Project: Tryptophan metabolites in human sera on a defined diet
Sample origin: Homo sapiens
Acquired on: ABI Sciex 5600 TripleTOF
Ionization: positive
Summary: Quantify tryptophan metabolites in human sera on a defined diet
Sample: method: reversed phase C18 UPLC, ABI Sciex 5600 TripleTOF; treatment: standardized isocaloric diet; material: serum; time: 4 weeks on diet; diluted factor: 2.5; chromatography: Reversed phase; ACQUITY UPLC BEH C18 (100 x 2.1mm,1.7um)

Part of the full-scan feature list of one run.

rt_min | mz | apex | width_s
3.99 | 160.979 | 1.4e2 | 9
3.99 | 158.097 | 1.3e2 | 16
3.99 | 154.100 | 1.2e2 | 9
3.99 | 132.976 | 1.1e2 | 16
3.99 | 191.955 | 1.1e2 | 28
3.99 | 139.052 | 1.0e2 | 21
3.99 | 219.086 | 1.0e2 | 14
3.99 | 119.966 | 1.0e2 | 16
3.99 | 219.132 | 9.0e1 | 11
3.99 | 101.070 | 8.8e1 | 18
3.99 | 141.110 | 8.6e1 | 14
3.99 | 118.946 | 8.3e1 | 16
3.99 | 218.887 | 7.9e1 | 28
3.99 | 103.965 | 6.7e1 | 67
3.99 | 122.092 | 6.3e1 | 11
3.99 | 235.123 | 5.8e1 | 23
3.99 | 145.115 | 4.6e1 | 23
4.03 | 114.100 | 3.0e2 | 23
4.03 | 71.934 | 2.9e2 | 14
4.03 | 55.011 | 2.4e2 | 18
4.03 | 141.000 | 2.1e2 | 18
4.03 | 197.103 | 1.2e2 | 39
4.03 | 110.970 | 1.2e2 | 44
4.03 | 115.098 | 7.6e1 | 14
4.03 | 97.073 | 4.5e1 | 23
4.03 | 81.039 | 4.2e1 | 18
4.03 | 150.090 | 3.2e1 | 14
4.07 | 193.938 | 2.4e2 | 14
4.07 | 371.145 | 1.4e2 | 18
4.07 | 171.015 | 1.3e2 | 18
4.07 | 182.098 | 1.2e2 | 18
4.07 | 108.052 | 1.2e2 | 25
4.07 | 177.967 | 1.1e2 | 14
4.07 | 160.112 | 1.0e2 | 16
4.07 | 138.991 | 9.4e1 | 57
4.07 | 136.935 | 9.4e1 | 11
4.07 | 109.073 | 8.4e1 | 21
4.07 | 170.133 | 8.0e1 | 14
4.07 | 142.099 | 7.7e1 | 18
4.07 | 212.995 | 6.7e1 | 25
